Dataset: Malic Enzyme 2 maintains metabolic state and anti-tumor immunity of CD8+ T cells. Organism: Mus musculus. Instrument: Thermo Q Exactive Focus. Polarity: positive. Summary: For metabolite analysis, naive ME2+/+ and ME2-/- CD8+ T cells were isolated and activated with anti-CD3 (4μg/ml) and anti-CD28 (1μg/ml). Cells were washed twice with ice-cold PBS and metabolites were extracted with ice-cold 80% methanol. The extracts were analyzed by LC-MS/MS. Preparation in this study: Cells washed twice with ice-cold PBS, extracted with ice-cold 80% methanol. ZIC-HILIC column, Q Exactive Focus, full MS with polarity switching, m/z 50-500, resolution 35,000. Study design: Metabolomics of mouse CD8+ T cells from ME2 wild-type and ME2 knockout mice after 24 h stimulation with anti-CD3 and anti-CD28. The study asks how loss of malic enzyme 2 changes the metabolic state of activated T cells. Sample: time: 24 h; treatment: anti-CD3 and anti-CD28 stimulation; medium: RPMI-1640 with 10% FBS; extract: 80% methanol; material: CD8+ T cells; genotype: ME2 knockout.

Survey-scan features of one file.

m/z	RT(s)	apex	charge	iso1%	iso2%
268.893	944	3.9e5	-	-	-
202.922	947	4.2e5	-	-	-
260.880	948	2.0e5	-	-	-
265.112	952	1.8e6	1	12	-
320.079	952	2.7e5	-	-	-
146.980	952	1.5e5	-	-	-
144.048	952	1.2e5	-	-	-
298.097	955	1.8e5	-	-	-
122.071	956	3.1e5	-	-	-
401.140	956	1.7e5	-	-	-
250.093	958	4.9e5	-	-	-
111.092	959	1.9e5	-	-	-
71.073	959	1.4e5	-	-	-
88.076	960	1.6e6	-	-	-
149.128	960	1.2e6	1	8	-
103.123	960	1.6e5	-	-	-
282.279	960	1.7e5	-	-	-
162.929	961	3.3e5	-	-	-
186.058	961	1.7e5	-	-	-
601.335	965	1.2e5	-	-	-
203.114	970	1.4e5	-	-	-
128.954	973	2.1e6	-	-	-
993.719	975	1.4e5	-	-	-
484.277	976	5.6e5	1	23	-
97.991	976	4.6e5	-	-	-
906.827	976	3.5e5	3	167	-
242.642	977	1.4e6	2	27	-
143.995	977	3.3e5	-	-	-
779.282	977	1.8e5	-	-	-
993.538	977	1.5e5	-	-	-
837.458	978	4.0e5	-	-	-
837.226	978	3.7e5	-	-	-
777.783	978	3.2e5	-	-	-
989.176	978	2.5e5	-	-	-
837.690	978	2.4e5	-	-	-
777.854	978	2.1e5	-	-	-
991.265	978	1.9e5	-	-	-
989.084	978	1.9e5	-	-	-
989.903	978	1.7e5	-	-	-
840.608	978	1.7e5	-	-	-
995.353	978	1.6e5	-	-	-
840.454	978	1.5e5	-	-	-
324.928	978	1.3e5	-	-	-
127.123	979	8.7e5	-	-	-
907.246	979	5.0e5	-	-	-
837.535	979	3.8e5	-	-	-
839.225	979	3.4e5	-	-	-
910.659	979	3.2e5	-	-	-
989.267	979	3.1e5	-	-	-
837.148	979	3.1e5	-	-	-
840.917	979	2.6e5	-	-	-
840.839	979	2.4e5	-	-	-
993.173	979	2.2e5	-	-	-
238.898	979	2.0e5	-	-	-
779.210	979	1.9e5	-	-	-
991.538	979	1.9e5	-	-	-
995.446	979	1.8e5	-	-	-
840.532	979	1.6e5	-	-	-
912.574	979	1.5e5	-	-	-
907.078	980	6.1e5	-	-	-
837.381	980	5.5e5	-	-	-
906.995	980	4.7e5	-	-	-
989.541	980	3.9e5	-	-	-
989.723	980	3.9e5	-	-	-
989.358	980	3.4e5	-	-	-
777.711	980	3.4e5	-	-	-
777.640	980	3.3e5	-	-	-
907.329	980	3.2e5	-	-	-
96.957	980	2.8e5	-	-	-
839.149	980	2.8e5	-	-	-
907.412	980	2.6e5	-	-	-
839.303	980	2.5e5	-	-	-
910.575	980	2.2e5	3	144	-
991.357	980	2.2e5	-	-	-
907.579	980	1.6e5	-	-	-
914.406	980	1.5e5	-	-	-
993.354	980	1.4e5	-	-	-
839.456	980	1.4e5	-	-	-
837.842	980	1.4e5	-	-	-
912.740	980	1.3e5	-	-	-
914.323	980	1.3e5	-	-	-
909.328	980	1.3e5	-	-	-
989.449	981	5.9e5	-	-	-
838.994	981	5.6e5	-	-	-
839.071	981	3.9e5	-	-	-
837.612	981	3.9e5	-	-	-
838.841	981	2.7e5	-	-	-
909.161	981	2.6e5	-	-	-
840.995	981	2.2e5	-	-	-
908.743	981	2.2e5	3	155	-
779.067	981	2.1e5	-	-	-
842.530	981	2.1e5	-	-	-
991.630	981	2.1e5	-	-	-
777.568	981	2.1e5	-	-	-
910.490	981	1.5e5	3	233	-
909.244	981	1.5e5	-	-	-
995.533	981	1.4e5	-	-	-
842.607	981	1.3e5	-	-	-
777.926	981	1.2e5	-	-	-
906.911	982	5.2e5	-	-	-
837.304	982	4.5e5	-	-	-
907.495	982	2.4e5	-	-	-
779.139	982	2.0e5	-	-	-
139.018	982	1.8e5	-	-	-
141.998	982	1.1e5	-	-	-
908.826	982	3.9e5	-	-	-
910.743	982	2.6e5	-	-	-
839.379	982	2.4e5	-	-	-
989.813	982	2.3e5	-	-	-
991.720	982	2.0e5	-	-	-
988.993	982	1.5e5	-	-	-
242.907	982	1.4e5	-	-	-
841.070	982	1.4e5	-	-	-
913.737	982	1.3e5	-	-	-
989.631	983	4.0e5	-	-	-
908.911	983	3.1e5	-	-	-
991.448	983	2.9e5	-	-	-
991.174	983	2.6e5	-	-	-
993.446	983	2.4e5	-	-	-
908.660	983	2.4e5	3	135	-
912.490	983	1.9e5	-	-	-
842.454	983	1.9e5	-	-	-
993.627	983	1.8e5	-	-	-
198.044	983	1.8e5	-	-	-
141.113	984	2.2e5	-	-	-
218.934	984	2.0e5	-	-	-
840.763	984	1.9e5	-	-	-
223.045	984	1.8e5	-	-	-
220.925	984	1.8e5	-	-	-
912.406	984	1.7e5	-	-	-
910.993	984	1.6e5	-	-	-
837.073	984	1.6e5	-	-	-
627.201	985	9.6e5	1	23	-
993.719	985	1.5e5	-	-	-
840.608	985	1.3e5	-	-	-
649.183	986	1.6e5	-	-	-
777.497	986	1.4e5	-	-	-
911.075	986	1.3e5	-	-	-
995.172	988	1.5e5	-	-	-
909.328	988	1.3e5	-	-	-
198.906	989	1.9e5	-	-	-
84.081	990	1.0e6	-	-	-
154.005	991	2.2e5	-	-	-
217.950	991	1.6e5	-	-	-
240.990	992	1.5e5	-	-	-
218.984	993	3.4e5	-	-	-
134.996	993	1.4e5	-	-	-
904.579	993	1.2e5	-	-	-
158.165	996	2.2e6	-	-	-
146.165	996	8.7e5	-	-	-
156.077	996	6.5e5	-	-	-
199.039	996	4.7e5	-	-	-
201.026	996	2.3e5	-	-	-
237.979	996	2.3e5	-	-	-
112.978	996	1.9e5	-	-	-
185.021	996	1.4e5	-	-	-
165.051	997	1.6e6	-	-	-
89.107	997	6.9e5	-	-	-
177.958	997	2.8e5	-	-	-
236.945	997	1.7e5	-	-	-
195.968	998	3.6e5	-	-	-
129.139	998	1.4e5	-	-	-
241.050	998	1.3e5	-	-	-
116.986	1001	7.0e5	-	-	-
364.203	1001	1.8e5	-	-	-
297.991	1001	1.5e5	-	-	-
904.412	1001	1.2e5	-	-	-
200.023	1002	2.5e6	-	-	-
118.086	1002	9.0e5	-	-	-
170.092	1002	2.2e5	-	-	-
297.022	1002	2.1e5	-	-	-
159.169	1003	2.0e5	-	-	-
837.303	1007	1.2e5	-	-	-
187.945	1008	2.8e5	-	-	-
162.005	1009	1.6e5	-	-	-
986.632	1013	1.6e5	-	-	-
112.087	1013	1.4e5	-	-	-
957.293	1015	1.8e5	-	-	-
857.370	1015	1.6e5	-	-	-
857.571	1015	1.3e5	-	-	-
952.411	1015	1.2e5	3	97	-
188.176	1016	3.7e5	-	-	-
954.852	1016	2.3e5	-	-	-
859.669	1016	1.7e5	-	-	-
954.965	1016	1.3e5	-	-	-
859.569	1016	1.3e5	-	-	-
952.522	1017	1.9e5	-	-	-
957.407	1017	1.5e5	-	-	-
177.061	1018	6.6e5	-	-	-
70.065	1018	5.1e5	-	-	-
115.087	1019	1.4e6	1	6	-
217.053	1019	1.7e5	-	-	-
231.065	1019	1.4e5	-	-	-
253.047	1019	1.3e5	-	-	-
952.857	1019	1.3e5	-	-	-
155.079	1020	5.8e5	-	-	-
904.579	1024	1.3e5	-	-	-
142.134	1028	5.6e5	-	-	-
140.004	1034	2.5e5	-	-	-
116.071	1035	2.0e6	-	-	-
